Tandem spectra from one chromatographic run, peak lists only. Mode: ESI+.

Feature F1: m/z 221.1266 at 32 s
Ion m/z | rel. int.
---: | ---:
84.085 | 5
122.035 | 21
122.057 | 100
123.058 | 7
124.037 | 9
140.067 | 13
147.113 | 5
158.067 | 5
170.108 | 6
194.096 | 5

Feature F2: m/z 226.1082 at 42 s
Ion m/z | rel. int.
---: | ---:
126.054 | 19
127.037 | 15
127.141 | 5
128.064 | 6
140.073 | 6
144.000 | 7
183.026 | 6
187.038 | 6
208.103 | 12
226.109 | 100

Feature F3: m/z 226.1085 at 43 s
Ion m/z | rel. int.
---: | ---:
82.062 | 6
122.072 | 5
127.037 | 13
135.063 | 6
161.037 | 6
180.111 | 8
194.097 | 5
208.099 | 9
221.037 | 8
226.109 | 100

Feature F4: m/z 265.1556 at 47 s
Ion m/z | rel. int.
---: | ---:
144.046 | 9
165.002 | 9
165.106 | 50
165.173 | 18
169.047 | 11
188.984 | 12
207.090 | 9
235.091 | 9
244.119 | 14
265.154 | 100

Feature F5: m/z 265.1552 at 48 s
Ion m/z | rel. int.
---: | ---:
109.040 | 10
133.050 | 14
144.056 | 12
153.057 | 12
159.972 | 13
162.088 | 16
164.093 | 10
245.033 | 16
248.088 | 12
265.156 | 100

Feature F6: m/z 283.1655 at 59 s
Ion m/z | rel. int.
---: | ---:
97.104 | 7
101.060 | 15
103.076 | 7
121.065 | 7
129.040 | 8
180.094 | 12
183.117 | 17
209.124 | 7
266.103 | 7
283.167 | 100

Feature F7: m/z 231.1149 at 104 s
Ion m/z | rel. int.
---: | ---:
130.071 | 11
143.072 | 18
158.098 | 100
159.097 | 18
168.080 | 8
188.071 | 39
189.076 | 13
214.086 | 46
215.097 | 16
231.113 | 46

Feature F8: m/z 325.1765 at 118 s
Ion m/z | rel. int.
---: | ---:
201.089 | 4
203.030 | 4
204.018 | 3
207.115 | 10
225.129 | 4
241.087 | 5
258.735 | 5
262.152 | 4
285.286 | 4
325.177 | 100

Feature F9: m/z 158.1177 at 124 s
Ion m/z | rel. int.
---: | ---:
98.096 | 12
113.962 | 7
125.004 | 11
128.948 | 6
130.066 | 4
134.998 | 8
139.050 | 10
158.119 | 100

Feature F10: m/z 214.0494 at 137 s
Ion m/z | rel. int.
---: | ---:
81.030 | 11
84.962 | 10
123.018 | 16
127.075 | 8
143.995 | 12
151.097 | 10
159.096 | 11
174.136 | 5
187.115 | 10
214.046 | 100

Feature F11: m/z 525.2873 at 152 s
Ion m/z | rel. int.
---: | ---:
138.093 | 7
163.091 | 8
216.096 | 7
260.091 | 9
265.098 | 8
273.139 | 8
274.082 | 11
331.212 | 8
344.119 | 7
525.288 | 100

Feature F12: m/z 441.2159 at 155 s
Ion m/z | rel. int.
---: | ---:
107.049 | 22
139.039 | 27
144.091 | 13
182.047 | 13
183.167 | 14
223.076 | 30
225.090 | 37
267.109 | 19
285.116 | 20
441.212 | 100

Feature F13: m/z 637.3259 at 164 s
Ion m/z | rel. int.
---: | ---:
195.089 | 12
269.130 | 16
284.148 | 14
285.159 | 10
327.138 | 14
343.165 | 59
344.174 | 100
345.176 | 22
512.227 | 9
637.326 | 84

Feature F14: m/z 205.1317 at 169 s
Ion m/z | rel. int.
---: | ---:
84.957 | 9
107.051 | 8
112.095 | 14
140.113 | 13
163.034 | 8
178.119 | 36
186.085 | 11
188.068 | 10
197.013 | 11
205.133 | 100

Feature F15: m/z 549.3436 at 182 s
Ion m/z | rel. int.
---: | ---:
225.139 | 10
227.159 | 4
271.146 | 6
299.174 | 42
300.184 | 45
301.187 | 5
424.261 | 5
425.270 | 16
547.354 | 12
549.345 | 100

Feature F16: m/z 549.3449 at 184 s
Ion m/z | rel. int.
---: | ---:
210.117 | 9
225.141 | 27
226.146 | 9
241.168 | 9
299.175 | 93
300.182 | 70
301.190 | 33
425.268 | 38
547.363 | 21
549.343 | 100

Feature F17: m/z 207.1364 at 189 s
Ion m/z | rel. int.
---: | ---:
105.065 | 12
137.029 | 8
164.019 | 10
172.983 | 9
183.027 | 8
184.986 | 7
185.102 | 19
191.112 | 7
195.041 | 10
207.138 | 100

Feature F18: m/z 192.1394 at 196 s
Ion m/z | rel. int.
---: | ---:
96.088 | 5
119.049 | 40
120.053 | 6
137.061 | 7
150.967 | 7
155.088 | 7
155.979 | 6
183.968 | 7
190.076 | 8
192.141 | 100

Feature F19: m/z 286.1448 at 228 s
Ion m/z | rel. int.
---: | ---:
115.055 | 34
135.043 | 52
141.093 | 13
143.047 | 31
157.100 | 14
159.045 | 17
171.046 | 48
201.056 | 76
202.059 | 18
286.147 | 100

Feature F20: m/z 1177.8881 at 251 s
Ion m/z | rel. int.
---: | ---:
161.133 | 3
215.181 | 3
321.261 | 4
339.270 | 6
357.281 | 100
358.284 | 25
359.287 | 4
375.290 | 7
785.595 | 29
786.598 | 13

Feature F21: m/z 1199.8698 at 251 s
Ion m/z | rel. int.
---: | ---:
357.283 | 2
415.284 | 100
416.287 | 22
417.290 | 4
433.293 | 17
434.298 | 3
807.576 | 22
808.577 | 10
809.584 | 2

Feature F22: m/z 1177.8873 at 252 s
Ion m/z | rel. int.
---: | ---:
215.180 | 4
247.171 | 3
339.269 | 8
357.280 | 100
358.283 | 23
359.288 | 3
375.292 | 8
785.593 | 34
786.596 | 17
787.599 | 3

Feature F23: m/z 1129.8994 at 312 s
Ion m/z | rel. int.
---: | ---:
135.114 | 7
149.131 | 8
163.148 | 7
195.138 | 7
249.185 | 8
341.282 | 13
359.296 | 100
360.299 | 19
735.596 | 7
753.600 | 7

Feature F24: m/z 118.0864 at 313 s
Ion m/z | rel. int.
---: | ---:
94.960 | 10
118.086 | 100

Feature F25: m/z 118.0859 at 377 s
Ion m/z | rel. int.
---: | ---:
117.958 | 10
118.086 | 100

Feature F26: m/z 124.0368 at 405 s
Ion m/z | rel. int.
---: | ---:
123.051 | 9
123.080 | 13
124.038 | 14
124.087 | 100

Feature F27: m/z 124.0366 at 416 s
Ion m/z | rel. int.
---: | ---:
113.964 | 13
124.038 | 100

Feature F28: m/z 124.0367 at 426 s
Ion m/z | rel. int.
---: | ---:
123.094 | 10
124.039 | 25
124.070 | 19
124.087 | 100

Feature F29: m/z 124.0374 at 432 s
Ion m/z | rel. int.
---: | ---:
94.029 | 15
124.035 | 100

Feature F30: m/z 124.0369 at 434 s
Ion m/z | rel. int.
---: | ---:
123.080 | 9
123.094 | 10
124.037 | 35
124.088 | 100
124.110 | 20

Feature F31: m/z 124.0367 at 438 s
Ion m/z | rel. int.
---: | ---:
123.079 | 10
124.037 | 24
124.085 | 100

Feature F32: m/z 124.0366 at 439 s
Ion m/z | rel. int.
---: | ---:
123.076 | 6
123.898 | 4
124.037 | 20
124.087 | 100

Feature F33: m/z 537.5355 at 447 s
Ion m/z | rel. int.
---: | ---:
281.260 | 3
281.297 | 44
282.219 | 3
282.281 | 100
283.282 | 20
299.308 | 77
300.310 | 15
301.315 | 3
310.318 | 3
537.541 | 61

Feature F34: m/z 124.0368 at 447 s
Ion m/z | rel. int.
---: | ---:
85.046 | 100
90.940 | 65
116.969 | 61

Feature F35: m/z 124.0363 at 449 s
Ion m/z | rel. int.
---: | ---:
123.093 | 12
124.036 | 23
124.087 | 100

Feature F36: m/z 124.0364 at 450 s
Ion m/z | rel. int.
---: | ---:
112.040 | 18
124.037 | 100

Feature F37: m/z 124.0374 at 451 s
Ion m/z | rel. int.
---: | ---:
123.067 | 9
123.091 | 15
124.037 | 21
124.087 | 100

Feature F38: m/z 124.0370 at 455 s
Ion m/z | rel. int.
---: | ---:
84.043 | 18
124.035 | 100

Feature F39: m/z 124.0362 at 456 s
Ion m/z | rel. int.
---: | ---:
123.088 | 18
124.037 | 42
124.087 | 100
124.123 | 6

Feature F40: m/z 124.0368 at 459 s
Ion m/z | rel. int.
---: | ---:
84.041 | 100
124.039 | 70

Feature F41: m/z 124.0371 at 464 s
Ion m/z | rel. int.
---: | ---:
95.048 | 18
124.041 | 100

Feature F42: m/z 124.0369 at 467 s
Ion m/z | rel. int.
---: | ---:
107.058 | 27
124.039 | 100

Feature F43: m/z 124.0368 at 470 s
Ion m/z | rel. int.
---: | ---:
83.060 | 100
114.968 | 61

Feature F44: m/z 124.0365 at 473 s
Ion m/z | rel. int.
---: | ---:
83.064 | 100

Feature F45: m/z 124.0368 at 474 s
Ion m/z | rel. int.
---: | ---:
89.003 | 33
124.036 | 100

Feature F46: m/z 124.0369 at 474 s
Ion m/z | rel. int.
---: | ---:
123.092 | 12
124.040 | 10
124.086 | 100

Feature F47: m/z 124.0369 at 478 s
Ion m/z | rel. int.
---: | ---:
123.057 | 8
123.082 | 10
124.040 | 25
124.087 | 100
124.148 | 3

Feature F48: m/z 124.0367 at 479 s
Ion m/z | rel. int.
---: | ---:
112.006 | 18
124.038 | 100

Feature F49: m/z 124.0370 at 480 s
Ion m/z | rel. int.
---: | ---:
107.081 | 31
124.037 | 100

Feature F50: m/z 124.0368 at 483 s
Ion m/z | rel. int.
---: | ---:
84.042 | 15
124.036 | 100

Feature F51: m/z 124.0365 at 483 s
Ion m/z | rel. int.
---: | ---:
108.065 | 17
124.035 | 100

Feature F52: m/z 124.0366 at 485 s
Ion m/z | rel. int.
---: | ---:
107.057 | 41
124.040 | 100

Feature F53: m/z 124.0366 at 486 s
Ion m/z | rel. int.
---: | ---:
80.051 | 16
124.037 | 100

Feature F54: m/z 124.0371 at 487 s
Ion m/z | rel. int.
---: | ---:
82.939 | 16
124.034 | 100

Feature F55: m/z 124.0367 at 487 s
Ion m/z | rel. int.
---: | ---:
83.059 | 35
85.031 | 12
124.038 | 100

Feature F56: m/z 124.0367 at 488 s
Ion m/z | rel. int.
---: | ---:
115.964 | 12
124.038 | 100

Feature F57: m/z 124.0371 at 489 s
Ion m/z | rel. int.
---: | ---:
83.061 | 40
107.057 | 12
124.037 | 100

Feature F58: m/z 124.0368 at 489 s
Ion m/z | rel. int.
---: | ---:
83.058 | 37
124.036 | 100

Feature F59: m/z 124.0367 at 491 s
Ion m/z | rel. int.
---: | ---:
83.061 | 21
112.040 | 17
124.037 | 100

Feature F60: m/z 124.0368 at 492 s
Ion m/z | rel. int.
---: | ---:
123.092 | 18
123.113 | 4
123.962 | 2
124.037 | 8
124.086 | 100
